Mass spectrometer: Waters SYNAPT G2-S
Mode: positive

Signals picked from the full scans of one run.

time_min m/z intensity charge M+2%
7.58 213.124 1.2e3 - -
7.58 160.076 1.1e3 - -
7.58 304.151 1.1e3 - -
7.58 177.102 8.4e2 - -
7.58 212.092 8.3e2 - -
7.58 326.119 8.3e2 - -
7.58 138.973 6.9e2 - -
7.58 370.150 6.4e2 - -
7.58 314.159 5.5e2 - -
7.58 339.155 5.3e2 - -
7.59 276.119 1.6e3 1 -
7.59 301.139 1.2e3 - -
7.59 834.245 8.2e2 - -
7.59 456.153 7.3e2 - -
7.59 264.122 7.2e2 - -
7.59 232.118 6.8e2 - -
7.59 710.344 5.7e2 - -
7.59 255.105 5.4e2 - -
7.59 298.099 5.2e2 - -
7.59 275.091 5.0e2 - -
7.59 367.116 4.9e2 - -
7.59 203.103 4.8e2 - -
7.59 261.054 4.8e2 - -
7.61 283.128 1.5e3 - -
7.61 268.117 8.3e2 - -
7.61 253.154 7.9e2 - -
7.61 265.085 7.0e2 - -
7.61 210.113 6.8e2 - -
7.61 211.058 5.2e2 - -
7.63 275.160 2.0e3 1 -
7.63 326.130 5.3e2 - -
7.64 832.239 1.7e3 - -
7.64 295.129 1.3e3 - -
7.64 383.203 1.0e3 - -
7.64 143.082 1.0e3 - -
7.64 336.164 9.7e2 - -
7.64 368.154 7.6e2 - -
7.64 386.165 6.5e2 - -
7.64 224.091 5.9e2 - -
7.64 240.134 5.4e2 - -
7.64 279.094 5.1e2 - -
7.66 370.073 1.2e3 - -
7.66 379.150 8.1e2 - -
7.66 204.087 7.5e2 - -
7.66 812.441 7.0e2 - -
7.68 313.052 1.6e3 1 -
7.68 168.066 1.3e3 - -
7.68 247.129 1.2e3 - -
7.68 192.033 7.8e2 - -
7.68 166.097 7.5e2 - -
7.68 370.149 5.8e2 - -
7.68 118.086 5.5e2 - -
7.68 328.155 5.0e2 - -
7.68 241.119 4.9e2 - -
7.70 101.060 1.4e3 - -
7.70 380.154 9.7e2 - -
7.70 259.140 9.7e2 - -
7.70 585.289 7.9e2 1 -
7.70 314.170 7.0e2 - -
7.70 241.031 6.3e2 - -
7.70 114.066 6.0e2 - -
7.71 758.219 2.1e3 - -
7.71 174.040 1.1e3 - -
7.71 262.103 6.6e2 - -
7.71 244.129 6.0e2 - -
7.71 525.112 5.8e2 - -
7.71 322.152 5.6e2 - -
7.73 360.201 1.6e3 - -
7.73 227.092 5.8e2 - -
7.75 218.114 2.6e3 1 -
7.75 362.217 1.8e3 - -
7.75 269.150 6.9e2 - -
7.75 272.114 6.6e2 - -
7.75 257.113 5.5e2 - -
7.76 301.140 1.4e3 - -
7.76 269.147 1.3e3 - -
7.76 327.095 1.3e3 - -
7.76 316.052 1.1e3 - -
7.76 246.111 8.8e2 - -
7.76 384.190 8.3e2 - -
7.76 313.139 7.2e2 - -
7.76 320.146 6.5e2 - -
7.76 362.174 6.5e2 - -
7.76 277.145 6.4e2 - -
7.78 384.186 1.2e3 - -
7.78 224.103 1.0e3 - -
7.78 211.057 7.4e2 - -
7.78 232.166 6.8e2 - -
7.78 341.133 6.7e2 - -
7.78 322.149 5.9e2 - -
7.78 306.144 5.2e2 - -
7.78 338.171 5.1e2 - -
7.80 190.108 1.6e3 - -
7.80 216.099 9.4e2 - -
7.80 517.096 7.6e2 - -
7.80 268.300 6.4e2 - -
7.80 261.108 6.2e2 - -
7.83 132.077 1.4e3 - -
7.83 237.036 1.2e3 - -
7.83 362.149 8.7e2 - -
7.83 253.118 5.8e2 - -
7.83 315.158 5.1e2 - -
7.83 153.999 5.0e2 - -
7.84 162.022 2.3e3 - -
7.84 261.145 2.1e3 - -
7.84 291.155 1.9e3 1 -
7.84 404.058 1.4e3 1 -
7.84 207.048 1.0e3 - -
7.84 164.037 8.8e2 - -
7.84 303.162 8.3e2 - -
7.84 215.139 8.2e2 - -
7.84 305.023 6.2e2 - -
7.84 243.134 5.5e2 - -
7.84 357.072 4.9e2 - -
7.86 344.134 1.4e3 - -
7.86 297.107 1.2e3 - -
7.86 370.060 1.0e3 - -
7.86 187.108 8.8e2 - -
7.86 258.145 7.8e2 - -
7.86 306.156 7.2e2 - -
7.86 251.102 7.0e2 - -
7.86 222.096 6.6e2 - -
7.86 262.049 5.7e2 - -
7.86 835.243 5.3e2 - -
7.88 176.092 1.7e3 - -
7.88 204.123 1.5e3 - -
7.88 361.087 1.2e3 - -
7.88 233.114 7.0e2 - -
7.88 233.150 6.9e2 - -
7.88 231.123 5.6e2 - -
7.88 303.167 5.1e2 - -
7.90 271.129 2.3e3 - -
7.90 170.081 1.7e3 - -
7.90 238.069 1.6e3 - -
7.90 356.182 1.6e3 - -
7.90 184.097 1.5e3 - -
7.90 260.149 1.2e3 - -
7.90 290.134 1.1e3 - -
7.90 242.015 1.1e3 - -
7.90 431.250 1.0e3 - -
7.90 304.140 9.9e2 - -
7.90 198.076 9.6e2 - -
7.90 362.368 7.8e2 - -
7.90 451.253 7.0e2 - -
7.90 284.052 6.3e2 - -
7.90 424.181 6.3e2 - -
7.90 180.066 6.2e2 - -
7.90 501.120 5.3e2 - -
7.90 190.090 5.2e2 - -
7.90 186.077 5.1e2 - -
7.90 141.055 5.0e2 - -
7.90 210.076 5.0e2 - -
7.91 327.095 2.0e3 - -
7.91 486.504 7.4e2 - -
7.91 177.124 7.1e2 - -
7.91 256.118 6.3e2 - -
7.91 250.117 5.3e2 - -
7.91 252.021 5.1e2 - -
7.93 328.139 2.6e3 1 -
7.93 496.165 2.2e3 1 -
7.93 268.079 9.5e2 - -
7.93 517.091 6.6e2 - -
7.93 242.066 6.3e2 - -
7.93 319.126 5.2e2 - -
7.95 346.187 7.1e2 - -
7.95 512.255 6.4e2 - -
7.95 180.087 5.1e2 - -
7.95 393.098 4.9e2 - -
7.96 144.066 2.6e3 - -
7.96 288.144 2.2e3 - -
7.96 226.069 1.9e3 1 -
7.96 420.032 1.5e3 - -
7.96 315.155 7.5e2 - -
7.98 230.103 2.1e3 - -
7.98 178.050 1.3e3 - -
7.98 160.040 8.7e2 - -
7.98 188.034 7.6e2 - -
7.98 194.045 6.4e2 - -
7.98 224.056 5.1e2 - -
7.98 202.070 4.9e2 - -
7.98 127.087 4.9e2 - -
8.00 287.143 2.3e3 - -
8.00 511.250 1.5e3 - -
8.00 212.103 1.2e3 - -
8.00 256.093 1.0e3 - -
8.00 348.090 1.0e3 - -
8.00 124.039 8.2e2 - -
8.00 364.064 7.7e2 - -
8.00 170.046 7.2e2 - -
8.00 167.035 6.4e2 - -
8.00 308.097 6.0e2 - -
8.00 459.474 5.9e2 - -
8.00 685.191 5.4e2 - -
8.02 290.087 2.2e3 - -
8.02 116.071 1.9e3 - -
8.02 265.085 1.3e3 - -
8.02 425.238 1.1e3 - -
8.02 184.061 6.3e2 - -
8.02 365.142 5.6e2 - -
8.02 317.094 5.0e2 - -
8.03 211.071 2.4e3 1 -
8.03 259.092 2.2e3 1 -
8.03 176.092 1.9e3 - -
8.03 568.271 1.8e3 1 -
8.03 151.076 1.4e3 - -
8.03 168.102 1.4e3 - -
8.03 277.103 7.9e2 - -
8.03 381.118 5.8e2 - -
8.03 250.155 5.7e2 - -
8.03 197.044 5.6e2 - -
8.03 109.076 5.5e2 - -
8.03 214.071 5.3e2 - -
8.05 155.082 1.8e3 1 -
8.05 440.213 1.5e3 1 -
8.05 312.155 1.3e3 - -
8.05 300.155 1.3e3 - -
8.05 207.065 1.2e3 - -
8.05 317.170 1.1e3 - -
8.05 288.083 8.3e2 - -
8.05 140.071 7.9e2 - -
8.05 136.040 7.4e2 - -
8.05 408.177 7.0e2 - -
8.05 541.260 6.9e2 - -
8.05 333.069 5.3e2 - -
8.07 227.103 1.7e3 - -
8.07 231.069 1.7e3 - -
8.07 126.022 1.1e3 - -
8.07 319.161 1.0e3 - -
8.07 793.441 9.3e2 2 -
8.07 301.151 8.1e2 - -
8.07 274.059 7.2e2 - -
8.07 328.078 6.7e2 - -
8.07 312.106 6.4e2 - -
8.07 786.361 5.7e2 - -
8.07 171.066 5.2e2 - -
8.07 472.108 5.0e2 - -
8.10 255.065 2.3e3 1 -
8.10 270.100 1.2e3 - -
8.10 238.038 9.4e2 - -
8.10 255.084 8.7e2 - -
8.10 598.278 6.9e2 - -
8.10 272.126 6.5e2 - -
8.10 197.140 6.1e2 - -
8.10 192.033 5.8e2 - -
8.10 234.134 5.1e2 - -
8.10 325.139 5.0e2 - -
8.11 798.464 8.4e2 2 -
8.11 148.061 6.7e2 - -
8.11 102.055 4.9e2 - -
8.13 142.050 2.6e3 1 -
8.13 197.081 8.3e2 - -
8.13 231.086 7.3e2 - -
8.13 210.036 6.2e2 - -
8.13 129.055 5.9e2 - -
8.15 213.075 1.7e3 - -
8.15 408.180 1.7e3 - -
8.15 176.075 7.2e2 - -
8.15 467.249 6.8e2 - -
8.15 308.123 5.1e2 - -
8.15 383.193 4.9e2 - -
8.16 360.129 1.7e3 - -
8.16 195.043 1.3e3 - -
8.16 336.107 7.0e2 - -
8.16 275.160 6.4e2 - -
8.16 761.223 6.3e2 - -
8.16 297.095 6.0e2 - -
8.18 162.113 2.3e3 - -
8.18 351.176 1.4e3 - -
8.18 439.142 1.0e3 - -
8.18 171.077 1.0e3 - -
8.18 204.134 7.4e2 - -
8.18 320.146 6.8e2 - -
8.18 232.099 5.0e2 - -
8.20 302.134 1.3e3 - -
8.20 132.077 9.1e2 - -
8.20 613.055 7.0e2 - -
8.20 141.103 6.6e2 - -
8.20 378.115 6.0e2 - -
8.20 349.169 5.5e2 - -
8.20 653.131 5.2e2 - -
8.22 126.055 2.4e3 - -
8.22 317.171 2.1e3 - -
8.22 319.161 2.1e3 1 -
8.22 271.060 1.6e3 1 -
8.22 340.009 1.2e3 - -
8.22 542.256 1.1e3 - -
8.22 324.035 1.0e3 - -
8.22 204.032 1.0e3 - -
8.22 318.170 5.7e2 - -
8.22 194.118 5.4e2 - -
8.23 342.118 1.7e3 - -
8.23 447.091 1.4e3 - -
8.23 258.097 1.3e3 - -
8.23 195.077 7.9e2 - -
8.23 160.133 7.2e2 - -
8.23 198.038 7.2e2 - -
8.23 299.110 7.1e2 - -
8.25 213.087 1.9e3 - -
8.25 223.119 1.3e3 - -
8.25 253.079 9.0e2 - -
8.25 339.154 9.0e2 1 -
8.25 352.183 7.9e2 - -
8.25 786.363 7.9e2 - -
8.25 211.145 7.8e2 - -
8.25 342.202 7.4e2 - -
8.25 411.224 6.8e2 - -
8.25 656.329 6.6e2 - -
8.25 247.129 6.0e2 - -
8.25 260.144 5.4e2 - -
8.25 241.082 5.4e2 - -
8.25 325.138 5.2e2 - -
8.27 179.070 1.7e3 - -
8.27 387.223 8.0e2 - -
8.27 134.045 6.8e2 - -
8.27 177.068 6.7e2 - -
8.27 324.156 6.6e2 - -
8.27 315.084 6.3e2 - -
8.27 105.001 5.6e2 - -
8.28 199.060 2.5e3 - -
8.28 217.071 1.6e3 - -
8.28 129.066 9.1e2 - -
8.28 115.039 7.6e2 - -
8.28 103.039 6.2e2 - -
8.28 111.055 6.0e2 - -
8.28 314.171 5.9e2 - -
8.28 388.221 5.4e2 - -
8.30 793.441 1.6e3 2 -
8.30 281.112 9.3e2 - -
8.30 203.055 8.4e2 - -
8.30 343.063 8.4e2 - -
8.30 244.165 7.6e2 - -
8.32 110.071 1.9e3 - -
8.32 156.077 1.5e3 - -
8.32 252.053 1.3e3 - -
8.32 333.165 1.0e3 - -
8.32 328.186 8.4e2 - -
8.32 323.127 7.8e2 - -
8.32 164.082 6.6e2 - -
8.32 180.102 5.9e2 - -
8.32 272.113 5.8e2 - -
8.34 514.533 1.5e3 - -
8.34 311.123 1.5e3 - -
8.34 455.116 1.2e3 - -
8.34 181.107 9.6e2 - -
8.34 324.128 8.0e2 - -
8.34 298.122 7.9e2 - -
8.34 180.076 6.7e2 - -
8.34 309.146 6.7e2 - -
8.34 209.103 5.0e2 - -
8.36 223.119 2.6e3 - -
8.36 384.150 1.6e3 - -
8.36 237.134 1.3e3 - -
8.36 272.171 8.4e2 - -
8.36 122.071 8.2e2 - -
8.38 410.165 1.7e3 - -
8.38 347.071 1.4e3 - -
8.38 307.159 1.2e3 1 -
8.38 376.195 1.2e3 - -
8.38 329.061 7.3e2 - -
8.38 466.220 5.7e2 - -
8.38 295.103 4.9e2 - -
8.40 244.140 1.5e3 - -
8.40 166.086 9.7e2 - -
8.40 343.123 5.9e2 - -
8.40 310.138 5.5e2 - -
8.40 247.129 5.4e2 - -
8.40 255.106 5.3e2 - -
8.42 240.086 2.2e3 - -
8.42 355.072 1.9e3 1 -
8.42 140.034 1.6e3 - -
8.42 686.200 1.6e3 1 -
8.42 122.024 1.1e3 - -
8.42 163.060 9.9e2 - -
8.42 134.045 9.7e2 - -
8.42 482.148 9.4e2 - -
8.42 256.092 9.2e2 - -
8.42 143.081 7.8e2 - -
8.42 158.056 7.3e2 - -
8.42 357.169 5.6e2 - -
8.42 528.158 5.0e2 - -
8.43 527.156 2.1e3 1 -
8.43 543.130 2.0e3 1 -
8.43 145.050 1.9e3 - -
8.43 323.159 1.6e3 - -
8.43 127.039 1.5e3 - -
8.43 325.112 1.4e3 1 -
8.43 310.176 1.1e3 - -
8.43 154.086 8.2e2 - -
8.43 131.045 8.1e2 - -
8.43 835.235 7.4e2 - -
8.43 386.067 6.5e2 - -
8.43 487.104 4.9e2 - -
8.45 432.114 1.7e3 1 -
8.45 195.113 1.7e3 - -
8.45 450.126 1.7e3 1 -
8.45 430.169 1.6e3 1 -
8.45 761.218 9.3e2 - -
8.45 488.082 7.8e2 - -
8.45 503.079 7.1e2 - -
8.45 281.110 6.2e2 - -
